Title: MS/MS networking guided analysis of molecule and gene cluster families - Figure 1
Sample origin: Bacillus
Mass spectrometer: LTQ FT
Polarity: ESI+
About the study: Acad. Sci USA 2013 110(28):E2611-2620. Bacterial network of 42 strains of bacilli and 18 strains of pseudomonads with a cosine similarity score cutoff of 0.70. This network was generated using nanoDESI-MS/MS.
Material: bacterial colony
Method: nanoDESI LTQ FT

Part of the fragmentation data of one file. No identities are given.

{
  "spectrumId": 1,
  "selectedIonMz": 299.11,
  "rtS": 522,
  "mzs": [136.1384, 152.1249, 166.1711, 208.1494, 209.1470, 211.2000, 225.2323, 226.1788, 239.2191, 252.3046, 254.2147, 255.1868, 271.0957, 280.2386, 281.2176, 282.1995, 289.3389, 290.3212],
  "intensities": [36, 19, 13, 39, 33, 55, 26, 68, 13, 15, 24, 21, 75, 72, 100, 30, 22, 35]
}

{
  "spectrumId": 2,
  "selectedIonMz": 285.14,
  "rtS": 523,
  "mzs": [182.1460, 195.2515, 200.2570, 208.2238, 212.2592, 221.1707, 224.1681, 226.2107, 238.2034, 239.1917, 240.2742, 241.3063, 248.2454, 257.2085, 266.2011, 267.1594, 268.1680, 269.2974],
  "intensities": [93, 15, 81, 12, 15, 12, 11, 11, 23, 19, 27, 13, 11, 27, 88, 100, 83, 16]
}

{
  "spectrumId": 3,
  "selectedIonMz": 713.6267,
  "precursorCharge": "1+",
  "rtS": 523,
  "mzs": [373.1634, 429.1564, 527.3308, 535.1300, 553.2276, 594.5430, 595.3506, 624.5995, 654.1204, 655.2225, 657.3618, 668.5283, 670.2537, 678.8580, 696.2471, 697.2662, 698.2391, 705.2979],
  "intensities": [18, 35, 54, 65, 30, 20, 25, 20, 30, 21, 28, 22, 21, 24, 88, 100, 37, 31]
}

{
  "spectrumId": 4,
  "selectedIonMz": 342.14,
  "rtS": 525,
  "mzs": [144.1038, 162.1249, 180.0599, 222.0341, 288.1892, 297.1204, 306.2903, 324.1729, 325.2182, 326.3181, 333.0202],
  "intensities": [9, 55, 76, 7, 4, 4, 13, 100, 14, 5, 6]
}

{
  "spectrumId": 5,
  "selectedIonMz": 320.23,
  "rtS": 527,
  "mzs": [174.1176, 186.1971, 204.1938, 205.1437, 206.1971, 229.2263, 231.1950, 260.1790, 261.1620, 274.1787, 275.3130, 283.1724, 284.1522, 301.1605, 302.1688, 303.2793, 310.2004, 310.9637],
  "intensities": [6, 6, 69, 11, 9, 12, 6, 10, 27, 12, 10, 8, 7, 100, 60, 34, 7, 16]
}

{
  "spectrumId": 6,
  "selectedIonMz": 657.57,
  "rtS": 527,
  "mzs": [315.2533, 483.3728, 494.3310, 510.3221, 527.3645, 528.2753, 536.2476, 537.3173, 541.4003, 597.4148, 612.1704, 613.2725, 620.2974, 621.4557, 638.2989, 639.3799, 640.3574, 647.8167],
  "intensities": [19, 10, 14, 12, 9, 11, 10, 9, 11, 10, 20, 16, 10, 11, 100, 65, 13, 39]
}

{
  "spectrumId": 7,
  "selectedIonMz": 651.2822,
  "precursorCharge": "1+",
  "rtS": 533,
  "mzs": [308.0853, 488.3074, 489.2332, 519.2980, 530.2499, 531.2095, 535.4230, 537.3493, 593.1472, 606.3822, 607.3957, 614.2980, 631.7684, 632.3752, 633.3229, 634.3120, 641.1442, 641.9225],
  "intensities": [15, 17, 12, 11, 16, 16, 12, 11, 13, 18, 15, 16, 19, 100, 70, 21, 36, 13]
}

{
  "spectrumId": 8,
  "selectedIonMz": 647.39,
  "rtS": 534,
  "mzs": [484.2273, 499.3797, 500.3561, 514.2447, 515.3120, 527.2175, 531.3574, 533.1588, 588.2340, 599.7802, 602.1893, 603.4137, 610.3117, 618.4723, 628.3434, 629.3116, 630.2184, 637.1931],
  "intensities": [17, 7, 7, 8, 9, 16, 9, 11, 7, 9, 12, 7, 18, 7, 100, 45, 19, 17]
}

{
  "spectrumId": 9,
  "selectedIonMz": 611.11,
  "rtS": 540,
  "mzs": [283.3212, 355.1065, 448.2512, 449.4029, 475.3269, 491.2850, 494.4980, 495.5059, 496.4128, 497.3571, 548.1373, 549.7640, 566.3608, 574.3750, 592.2930, 593.3501, 594.2988, 601.1257],
  "intensities": [9, 17, 16, 14, 11, 8, 10, 14, 10, 13, 11, 12, 22, 16, 100, 35, 14, 36]
}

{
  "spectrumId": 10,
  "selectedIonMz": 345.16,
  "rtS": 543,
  "mzs": [183.0395, 213.1830, 228.1646, 231.1981, 245.2501, 255.2329, 263.3296, 264.1149, 264.8585, 273.2168, 284.2243, 298.0690, 326.2035, 327.1957, 328.2884, 335.1002, 335.9906, 336.7693],
  "intensities": [10, 16, 16, 16, 16, 27, 11, 41, 15, 10, 13, 10, 67, 100, 31, 12, 36, 17]
}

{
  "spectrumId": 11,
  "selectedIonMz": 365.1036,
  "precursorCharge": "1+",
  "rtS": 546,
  "mzs": [185.1503, 203.1337, 204.0439, 275.1593, 305.1158, 306.1656, 347.1662, 348.2417, 356.1747],
  "intensities": [8, 100, 6, 4, 92, 10, 73, 8, 4]
}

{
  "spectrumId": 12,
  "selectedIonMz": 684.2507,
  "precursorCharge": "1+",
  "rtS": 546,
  "mzs": [342.1649, 456.1612, 505.1932, 521.4421, 522.5075, 527.1445, 567.7076, 593.1901, 639.3167, 640.4358, 647.4430, 648.4967, 661.2540, 665.3184, 666.3120, 667.2092, 668.5103, 673.9655],
  "intensities": [44, 22, 16, 21, 22, 43, 27, 20, 19, 16, 16, 20, 19, 78, 100, 62, 19, 16]
}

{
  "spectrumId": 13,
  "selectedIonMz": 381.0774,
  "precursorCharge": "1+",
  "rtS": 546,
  "mzs": [202.1581, 222.2172, 290.8223, 293.1375, 296.2009, 311.3107, 334.2309, 335.3211, 336.2207, 337.3163, 342.2702, 345.1672, 362.2964, 363.2238, 364.2502, 365.3238, 371.0761, 371.7141],
  "intensities": [100, 12, 13, 9, 10, 8, 13, 8, 13, 12, 12, 14, 59, 89, 40, 9, 41, 28]
}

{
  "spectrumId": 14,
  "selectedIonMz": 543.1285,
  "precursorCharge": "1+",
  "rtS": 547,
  "mzs": [180.1409, 200.2345, 363.2854, 364.2782, 381.2177, 428.3058, 443.3441, 447.5102, 452.1891, 483.2440, 498.3716, 507.3426, 524.2680, 525.2504, 526.3298, 532.7240, 533.3267, 534.1719],
  "intensities": [15, 26, 18, 13, 27, 13, 24, 12, 13, 18, 15, 23, 94, 100, 28, 18, 16, 25]
}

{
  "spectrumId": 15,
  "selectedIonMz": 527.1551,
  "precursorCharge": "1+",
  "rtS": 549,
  "mzs": [305.1701, 347.1085, 348.2544, 365.1821, 366.1885, 407.1985, 466.5526, 467.2148, 468.3008, 509.2729, 510.2093],
  "intensities": [6, 90, 10, 100, 13, 5, 5, 56, 9, 27, 7]
}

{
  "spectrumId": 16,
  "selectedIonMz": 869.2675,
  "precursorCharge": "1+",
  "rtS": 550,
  "mzs": [526.4133, 527.3260, 642.5587, 644.3912, 645.5288, 686.4328, 706.1736, 774.6196, 775.4490, 786.5414, 808.2789, 809.3041, 823.5714, 849.5106, 850.5087, 851.4333, 859.2736, 867.7194],
  "intensities": [20, 100, 13, 29, 13, 34, 27, 20, 21, 14, 50, 14, 18, 81, 45, 35, 25, 15]
}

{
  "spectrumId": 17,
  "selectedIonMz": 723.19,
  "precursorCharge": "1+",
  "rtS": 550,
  "mzs": [380.3004, 381.1116, 527.3341, 543.3522, 560.2439, 561.3311, 591.4307, 593.2275, 603.1616, 608.3043, 678.6109, 679.4054, 680.3274, 687.2264, 704.4113, 705.3619, 706.3085, 707.3650],
  "intensities": [18, 100, 31, 14, 13, 16, 15, 14, 16, 16, 19, 18, 16, 16, 64, 95, 47, 20]
}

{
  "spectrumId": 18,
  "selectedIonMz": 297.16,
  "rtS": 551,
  "mzs": [136.1479, 162.1107, 164.1981, 168.1815, 184.1809, 208.1655, 225.1886, 226.0964, 237.1446, 250.2479, 251.2137, 252.2757, 253.1761, 261.1801, 266.2249, 278.1101, 279.1923, 280.1958],
  "intensities": [18, 31, 38, 11, 9, 23, 13, 38, 15, 13, 25, 13, 15, 17, 12, 70, 100, 30]
}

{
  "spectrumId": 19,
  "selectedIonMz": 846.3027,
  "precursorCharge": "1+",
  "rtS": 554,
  "mzs": [325.1388, 551.2174, 603.4604, 666.5336, 684.0778, 717.3936, 729.9266, 787.4137, 802.3907, 809.3722, 815.6948, 827.5907, 828.3561, 828.9885, 829.6652, 833.4768, 834.6586, 836.1228],
  "intensities": [25, 17, 22, 23, 19, 19, 19, 17, 27, 18, 26, 100, 39, 28, 33, 24, 19, 18]
}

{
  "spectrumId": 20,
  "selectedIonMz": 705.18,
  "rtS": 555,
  "mzs": [362.1634, 363.2238, 525.2192, 533.2340, 542.4844, 543.3273, 544.4045, 585.2564, 645.3513, 646.4243, 660.4875, 668.2628, 672.3992, 685.5203, 686.4606, 687.3761, 688.4307, 694.3827],
  "intensities": [19, 13, 24, 15, 18, 48, 14, 16, 36, 12, 18, 14, 12, 41, 86, 100, 28, 17]
}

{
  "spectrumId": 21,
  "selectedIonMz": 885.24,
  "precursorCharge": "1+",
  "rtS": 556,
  "mzs": [542.3972, 543.2584, 673.2393, 689.2998, 690.3780, 691.1780, 692.2169, 723.6188, 791.3812, 795.1777, 840.5594, 841.4905, 848.6785, 865.5031, 866.4479, 867.3239, 868.2419, 883.4324],
  "intensities": [25, 100, 23, 27, 35, 49, 22, 15, 19, 17, 20, 27, 19, 47, 80, 98, 57, 18]
}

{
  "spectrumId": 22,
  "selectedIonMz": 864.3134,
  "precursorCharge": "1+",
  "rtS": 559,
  "mzs": [548.3652, 550.3127, 585.5756, 592.3230, 603.4962, 640.3471, 642.3867, 656.4089, 666.3715, 683.7859, 684.4631, 755.3489, 773.4464, 819.5507, 821.5568, 845.4487, 846.5287, 847.5266],
  "intensities": [11, 20, 13, 9, 14, 37, 100, 9, 22, 9, 62, 13, 85, 6, 6, 10, 14, 100]
}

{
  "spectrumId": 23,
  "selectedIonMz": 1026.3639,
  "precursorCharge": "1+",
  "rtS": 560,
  "mzs": [689.2076, 802.2629, 804.4348, 828.8423, 846.4208, 864.8790, 893.4558, 908.4152, 929.3169, 935.4042, 964.3865, 983.8237, 996.1940, 1006.2802, 1007.3351, 1008.2001, 1008.8403, 1009.6365],
  "intensities": [16, 14, 78, 14, 52, 14, 15, 14, 15, 53, 24, 19, 17, 17, 46, 37, 31, 100]
}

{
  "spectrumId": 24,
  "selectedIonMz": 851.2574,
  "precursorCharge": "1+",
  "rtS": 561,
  "mzs": [347.2454, 365.2560, 467.3336, 509.2150, 510.1750, 527.2701, 528.3595, 629.2616, 671.3197, 672.2858, 689.2185, 690.2629, 731.3000, 791.2899, 792.2466, 833.3706, 834.2780],
  "intensities": [13, 7, 5, 43, 8, 51, 9, 8, 51, 11, 100, 25, 9, 83, 23, 11, 5]
}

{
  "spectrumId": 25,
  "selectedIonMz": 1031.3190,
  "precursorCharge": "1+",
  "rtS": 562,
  "mzs": [391.3793, 463.2302, 527.3358, 705.1068, 706.3290, 707.4900, 786.5914, 800.6566, 850.2019, 867.3474, 868.3108, 958.7574, 970.3063, 971.2361, 986.3647, 1012.3156, 1013.3369, 1029.6975],
  "intensities": [12, 21, 86, 16, 23, 39, 23, 16, 11, 20, 49, 12, 100, 18, 16, 40, 18, 10]
}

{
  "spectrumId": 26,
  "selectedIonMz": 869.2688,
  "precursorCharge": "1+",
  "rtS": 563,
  "mzs": [585.3549, 592.4590, 603.3790, 640.4374, 641.3975, 642.3621, 643.4625, 666.3715, 684.3665, 685.4064, 705.1057, 773.3877, 774.3712, 807.3304, 847.4926, 848.4904, 849.4255, 865.5919],
  "intensities": [27, 13, 12, 30, 18, 92, 47, 18, 96, 37, 32, 100, 64, 37, 92, 77, 25, 11]
}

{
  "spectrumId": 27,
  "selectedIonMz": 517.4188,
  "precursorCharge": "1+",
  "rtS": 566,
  "mzs": [264.2186, 345.0994, 345.9570, 354.2840, 355.2316, 426.3217, 427.2351, 435.4142, 436.4650, 472.4534, 473.3937, 481.3524, 486.3550, 498.3130, 499.3299, 500.3814, 507.1215, 507.7247],
  "intensities": [17, 32, 22, 31, 20, 31, 18, 33, 17, 21, 19, 17, 25, 93, 100, 47, 21, 30]
}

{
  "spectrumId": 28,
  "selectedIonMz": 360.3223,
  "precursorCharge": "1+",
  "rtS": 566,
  "mzs": [180.2217, 181.2192, 182.2195, 229.1201, 244.2616, 245.2656, 246.1932, 247.1864, 253.1742, 271.2332, 299.2270, 313.2553, 324.9850, 331.1182, 338.1935, 341.1929, 342.1803, 343.3348],
  "intensities": [27, 8, 12, 8, 8, 10, 7, 7, 17, 9, 9, 8, 100, 7, 7, 36, 52, 23]
}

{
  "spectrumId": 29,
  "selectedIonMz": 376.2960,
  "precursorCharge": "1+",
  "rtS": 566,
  "mzs": [140.0957, 205.1964, 245.2240, 261.1659, 262.1326, 263.1921, 285.2222, 286.2843, 288.2572, 315.2365, 329.2404, 331.1884, 340.2620, 345.1021, 357.2243, 358.2339, 359.3655, 366.2989],
  "intensities": [24, 16, 15, 24, 17, 18, 29, 25, 30, 13, 15, 14, 14, 22, 95, 100, 47, 37]
}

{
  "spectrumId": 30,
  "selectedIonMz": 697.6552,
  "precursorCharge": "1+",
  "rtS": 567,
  "mzs": [355.1881, 360.4107, 525.2349, 527.2950, 638.4001, 644.3991, 647.6968, 653.5566, 654.5836, 676.8540, 677.7521, 678.3644, 679.3110, 680.2546, 682.3469, 683.0103, 685.8975, 686.6307],
  "intensities": [26, 51, 68, 100, 59, 40, 35, 60, 27, 73, 26, 64, 74, 76, 28, 44, 76, 90]
}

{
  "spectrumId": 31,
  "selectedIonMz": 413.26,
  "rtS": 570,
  "mzs": [189.0691, 282.1411, 299.1823, 301.2961, 322.3585, 323.3670, 330.1745, 352.0836, 353.3062, 367.1612, 368.2605, 369.3263, 394.1861, 395.2029, 396.2057, 397.4035, 403.4414, 404.4496],
  "intensities": [12, 24, 29, 82, 25, 14, 27, 17, 30, 15, 17, 13, 95, 100, 36, 14, 47, 39]
}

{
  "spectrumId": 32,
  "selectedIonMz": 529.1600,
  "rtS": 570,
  "mzs": [305.2592, 306.1613, 347.1388, 348.1995, 349.1542, 365.1122, 366.1827, 367.1516, 408.0890, 438.0516, 467.2427, 468.2613, 469.2682, 510.1889, 511.2019, 512.1400, 519.1104, 520.2065],
  "intensities": [5, 5, 50, 88, 20, 53, 100, 21, 9, 6, 10, 82, 20, 58, 33, 7, 10, 6]
}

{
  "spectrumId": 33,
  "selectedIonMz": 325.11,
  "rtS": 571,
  "mzs": [162.1466, 211.1171, 279.2066, 280.2793, 288.1650, 289.0938, 306.1347, 307.1205, 308.2199, 315.0953, 315.7967],
  "intensities": [5, 4, 6, 6, 15, 6, 100, 26, 5, 10, 5]
}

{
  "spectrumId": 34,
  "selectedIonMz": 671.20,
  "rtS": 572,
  "mzs": [325.0291, 329.2206, 347.2127, 365.2304, 491.1693, 498.8954, 509.2456, 510.2983, 588.9721, 626.2373, 627.4355, 635.3972, 651.6962, 652.3187, 653.2779, 654.4023, 661.0408, 662.0427],
  "intensities": [14, 26, 33, 11, 13, 16, 100, 25, 21, 12, 13, 16, 12, 47, 67, 20, 29, 11]
}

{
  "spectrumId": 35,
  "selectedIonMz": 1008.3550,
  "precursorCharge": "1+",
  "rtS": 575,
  "mzs": [325.0038, 342.2901, 486.4376, 487.1028, 504.3522, 648.9739, 666.1005, 685.4846, 689.4377, 888.9738, 962.1815, 965.5698, 972.0861, 980.0898, 988.3586, 989.2787, 990.3969, 991.4962],
  "intensities": [100, 26, 27, 86, 23, 15, 15, 15, 16, 18, 15, 18, 17, 16, 30, 50, 53, 34]
}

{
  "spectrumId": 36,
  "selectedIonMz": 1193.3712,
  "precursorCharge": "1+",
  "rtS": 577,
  "mzs": [689.3842, 868.4279, 869.4285, 971.4062, 1011.4227, 1012.3149, 1013.4044, 1029.4352, 1030.2850, 1031.3079, 1131.3580, 1132.2965, 1133.4465, 1168.8966, 1169.6902, 1174.0372, 1175.5953, 1183.7308],
  "intensities": [100, 23, 13, 8, 16, 25, 12, 28, 54, 22, 11, 96, 38, 9, 7, 18, 14, 10]
}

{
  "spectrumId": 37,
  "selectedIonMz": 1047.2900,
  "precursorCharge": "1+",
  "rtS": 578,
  "mzs": [464.3945, 543.2369, 707.6285, 708.4824, 729.5814, 801.7297, 802.5063, 958.4907, 964.9298, 971.3484, 993.4928, 1006.8478, 1014.9958, 1020.4202, 1024.1996, 1028.8927, 1029.8055, 1037.4735],
  "intensities": [12, 12, 11, 15, 11, 24, 30, 13, 12, 14, 12, 14, 25, 14, 13, 100, 15, 10]
}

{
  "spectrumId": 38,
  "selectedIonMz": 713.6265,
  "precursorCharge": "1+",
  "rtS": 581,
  "mzs": [370.3439, 371.3549, 430.1613, 527.2837, 535.2766, 550.3608, 551.3262, 592.1923, 597.2186, 622.0797, 650.3329, 655.2734, 668.4186, 669.4626, 694.3121, 695.3932, 696.2994, 703.7666],
  "intensities": [13, 12, 12, 35, 12, 17, 21, 26, 16, 16, 12, 18, 20, 12, 100, 78, 22, 16]
}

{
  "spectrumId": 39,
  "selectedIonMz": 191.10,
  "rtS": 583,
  "mzs": [123.0624, 127.1237, 128.0915, 129.1107, 130.1342, 144.0847, 145.0864, 149.9214, 170.8389, 172.1105, 173.2071, 174.1911],
  "intensities": [14, 33, 10, 6, 18, 52, 8, 38, 10, 32, 100, 23]
}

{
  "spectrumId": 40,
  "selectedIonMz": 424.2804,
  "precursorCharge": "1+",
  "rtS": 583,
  "mzs": [180.1131, 237.1869, 244.2201, 245.1652, 265.2387, 266.1786, 310.2497, 339.2507, 365.1786, 377.3637, 378.3918, 387.2039, 405.2153, 406.2926, 407.2635, 414.2564, 415.0851, 415.8334],
  "intensities": [42, 74, 18, 12, 19, 30, 12, 14, 100, 17, 13, 21, 77, 62, 25, 29, 25, 13]
}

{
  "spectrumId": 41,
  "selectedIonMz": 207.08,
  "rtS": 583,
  "mzs": [105.1367, 137.1718, 147.1579, 160.1572, 162.0930, 166.1989, 188.0926, 189.1164, 190.2367],
  "intensities": [45, 5, 6, 7, 6, 4, 30, 100, 10]
}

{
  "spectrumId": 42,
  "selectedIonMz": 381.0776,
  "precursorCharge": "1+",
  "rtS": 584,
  "mzs": [202.0842, 203.1958, 250.1366, 251.1966, 268.1972, 269.2689, 284.2921, 292.2894, 322.1256, 323.2464, 337.2514, 338.1950, 346.0374, 347.2148, 364.1742, 365.1778, 366.1519, 373.4245],
  "intensities": [89, 47, 38, 13, 16, 12, 14, 13, 19, 15, 15, 18, 15, 15, 100, 85, 28, 69]
}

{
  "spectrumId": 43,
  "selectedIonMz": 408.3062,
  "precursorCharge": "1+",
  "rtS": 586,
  "mzs": [162.1601, 180.1346, 220.2469, 221.1645, 222.1596, 249.2436, 250.2734, 266.2136, 294.2031, 324.2658, 361.2674, 362.3680, 372.2294, 389.2443, 390.2708, 391.2497, 398.1870, 398.9934],
  "intensities": [19, 98, 17, 58, 16, 32, 100, 86, 39, 14, 12, 64, 17, 60, 79, 30, 17, 34]
}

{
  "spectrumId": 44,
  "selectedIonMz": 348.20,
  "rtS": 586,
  "mzs": [180.1693, 185.0471, 187.1241, 227.0676, 232.2558, 234.1860, 258.0319, 259.2646, 273.1248, 301.1978, 303.2615, 311.1981, 319.1219, 329.1590, 330.1910, 331.2728, 338.2849, 339.8628],
  "intensities": [10, 62, 9, 11, 28, 11, 10, 17, 11, 10, 14, 12, 9, 100, 68, 33, 16, 12]
}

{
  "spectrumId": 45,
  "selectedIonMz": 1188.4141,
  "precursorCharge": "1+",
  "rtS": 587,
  "mzs": [543.2290, 850.5717, 851.6603, 1042.0935, 1061.6207, 1072.5477, 1115.4623, 1127.9368, 1143.3972, 1150.1180, 1152.5143, 1155.0989, 1157.4297, 1164.2621, 1169.6514, 1170.5491, 1171.3652, 1186.6753],
  "intensities": [23, 34, 23, 21, 21, 26, 22, 26, 52, 22, 23, 23, 55, 22, 100, 74, 31, 96]
}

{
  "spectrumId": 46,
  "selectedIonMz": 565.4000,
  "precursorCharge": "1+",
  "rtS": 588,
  "mzs": [402.3213, 417.2197, 432.2006, 434.2953, 444.2406, 445.1604, 475.2167, 483.3202, 503.5241, 518.4213, 520.3375, 521.3405, 528.2114, 546.2075, 547.2521, 548.2378, 555.4879, 556.3907],
  "intensities": [12, 10, 10, 13, 13, 12, 11, 11, 10, 12, 16, 13, 16, 100, 62, 16, 22, 10]
}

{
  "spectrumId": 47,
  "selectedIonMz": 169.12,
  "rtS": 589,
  "mzs": [95.1267, 120.1054, 122.1060, 123.0928, 124.1368, 133.1776, 141.1446, 150.0772, 151.1358, 152.1807],
  "intensities": [9, 40, 37, 6, 8, 12, 4, 19, 100, 35]
}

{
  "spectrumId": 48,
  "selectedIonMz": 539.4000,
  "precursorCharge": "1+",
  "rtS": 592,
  "mzs": [197.0387, 365.2317, 378.3024, 415.7390, 416.4880, 425.4746, 426.3171, 479.2045, 481.5883, 483.2314, 495.2747, 502.3577, 503.3241, 520.3395, 521.2954, 522.3112, 529.1915, 530.0483],
  "intensities": [22, 10, 10, 15, 13, 11, 12, 11, 100, 10, 11, 13, 10, 52, 67, 27, 27, 41]
}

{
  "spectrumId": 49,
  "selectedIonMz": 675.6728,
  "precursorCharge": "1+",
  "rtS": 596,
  "mzs": [467.3389, 509.2694, 512.3145, 528.2981, 555.2910, 559.3235, 561.2183, 584.6869, 612.2864, 630.3955, 631.2451, 638.2754, 639.4288, 656.3708, 657.3730, 658.4224, 665.2585, 666.1682],
  "intensities": [25, 12, 25, 12, 12, 11, 12, 12, 20, 19, 16, 16, 12, 100, 95, 33, 11, 17]
}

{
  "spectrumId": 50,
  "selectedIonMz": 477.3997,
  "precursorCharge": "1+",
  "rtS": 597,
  "mzs": [226.1226, 278.0451, 314.1752, 316.2993, 329.1536, 333.1993, 347.2744, 369.2190, 387.1773, 405.4488, 432.3261, 433.1577, 441.3957, 458.2075, 459.2137, 460.2474, 467.2429, 467.9232],
  "intensities": [7, 17, 10, 14, 7, 7, 12, 12, 100, 10, 7, 7, 7, 97, 68, 10, 14, 15]
}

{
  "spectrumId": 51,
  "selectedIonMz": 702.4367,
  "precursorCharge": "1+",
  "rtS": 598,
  "mzs": [527.2817, 539.1973, 540.2556, 554.5147, 582.2101, 588.4223, 620.6935, 640.7329, 642.4142, 656.6290, 657.3990, 658.3500, 665.2927, 683.3289, 684.3663, 685.5338, 691.8667, 692.6672],
  "intensities": [12, 13, 11, 19, 11, 12, 12, 13, 16, 14, 22, 11, 15, 100, 72, 11, 11, 13]
}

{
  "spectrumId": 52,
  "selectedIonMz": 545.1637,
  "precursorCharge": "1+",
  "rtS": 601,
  "mzs": [364.3877, 365.2817, 382.2387, 383.3195, 425.3599, 430.3235, 431.2660, 439.3690, 500.3499, 501.2178, 508.2067, 509.3122, 526.2966, 527.2777, 528.2619, 535.0948, 536.0956, 536.8276],
  "intensities": [10, 60, 10, 11, 14, 10, 11, 21, 10, 14, 18, 14, 100, 86, 24, 43, 26, 9]
}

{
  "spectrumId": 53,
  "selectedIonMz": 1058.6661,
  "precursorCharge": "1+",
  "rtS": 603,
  "mzs": [391.4550, 463.4206, 481.4430, 594.4529, 707.4059, 708.4862, 742.5977, 743.7006, 814.5607, 815.5117, 945.6827, 946.6359, 986.5214, 987.7972, 1030.6799, 1039.3492, 1040.5487, 1041.6853],
  "intensities": [9, 43, 13, 12, 75, 28, 18, 9, 100, 40, 45, 23, 14, 11, 13, 11, 36, 11]
}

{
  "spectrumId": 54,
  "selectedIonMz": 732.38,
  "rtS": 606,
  "mzs": [407.1799, 408.3093, 509.2867, 527.1628, 559.7430, 569.2378, 571.2663, 611.1553, 631.1036, 671.2089, 672.1833, 673.2830, 686.5768, 687.2751, 713.3167, 714.4585, 715.4049, 721.8937],
  "intensities": [17, 18, 23, 29, 18, 65, 32, 15, 16, 43, 20, 32, 18, 30, 100, 27, 30, 17]
}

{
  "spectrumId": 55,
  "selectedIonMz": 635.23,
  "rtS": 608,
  "mzs": [447.2608, 472.2313, 473.2482, 500.3793, 505.3315, 514.4360, 519.0507, 532.3849, 533.4028, 560.2650, 590.2742, 591.2201, 598.3611, 605.2355, 616.3159, 617.3225, 618.2792, 625.1979],
  "intensities": [15, 15, 10, 8, 8, 11, 10, 21, 9, 11, 18, 9, 24, 9, 100, 35, 10, 46]
}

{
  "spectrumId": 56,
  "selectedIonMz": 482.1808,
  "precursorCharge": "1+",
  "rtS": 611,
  "mzs": [319.2909, 320.3538, 361.2318, 366.1628, 367.2493, 368.2328, 392.2266, 436.2292, 437.2767, 438.3296, 445.3704, 446.2601, 463.2937, 464.2507, 465.2052, 472.1613, 472.9541, 473.9552],
  "intensities": [43, 18, 9, 10, 10, 11, 9, 9, 21, 18, 16, 10, 100, 77, 20, 30, 32, 12]
}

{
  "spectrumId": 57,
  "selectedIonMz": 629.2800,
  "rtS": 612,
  "mzs": [467.2383, 468.2709, 482.3621, 498.3034, 509.3547, 513.4108, 514.4147, 515.3604, 568.2589, 569.4149, 584.2905, 592.2759, 610.3260, 611.3672, 612.2643, 618.8162, 619.5946, 620.5323],
  "intensities": [20, 10, 10, 10, 18, 17, 10, 16, 11, 19, 19, 13, 100, 77, 35, 21, 38, 15]
}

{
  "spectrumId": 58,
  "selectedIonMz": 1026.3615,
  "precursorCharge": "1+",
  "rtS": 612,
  "mzs": [694.6245, 705.2981, 747.2808, 784.1082, 804.4690, 842.8120, 846.3909, 865.4877, 866.4141, 867.2777, 875.3480, 909.4675, 935.5769, 969.3894, 985.5421, 1009.4401, 1010.6136, 1011.3781],
  "intensities": [8, 10, 9, 8, 27, 8, 21, 13, 8, 49, 8, 12, 17, 100, 10, 43, 21, 19]
}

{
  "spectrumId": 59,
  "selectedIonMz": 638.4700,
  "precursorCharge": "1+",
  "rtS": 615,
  "mzs": [365.2727, 414.3094, 449.4604, 456.3047, 476.2914, 491.3140, 508.3216, 522.2913, 523.3405, 527.3451, 593.3296, 601.3622, 619.2842, 620.2974, 621.2106, 625.5778, 627.7705, 628.6975],
  "intensities": [19, 16, 9, 18, 8, 9, 8, 8, 9, 30, 16, 15, 100, 72, 15, 8, 9, 18]
}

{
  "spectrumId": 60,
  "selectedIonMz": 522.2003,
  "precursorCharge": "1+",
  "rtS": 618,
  "mzs": [162.1386, 163.1907, 180.1408, 181.1923, 272.1846, 344.2721, 353.2412, 354.3037, 365.2743, 390.1528, 434.2550, 443.0652, 505.2931, 506.2459, 507.4155, 512.3068, 514.1444, 515.0751],
  "intensities": [20, 13, 100, 58, 10, 11, 69, 13, 7, 38, 12, 11, 40, 26, 11, 6, 12, 13]
}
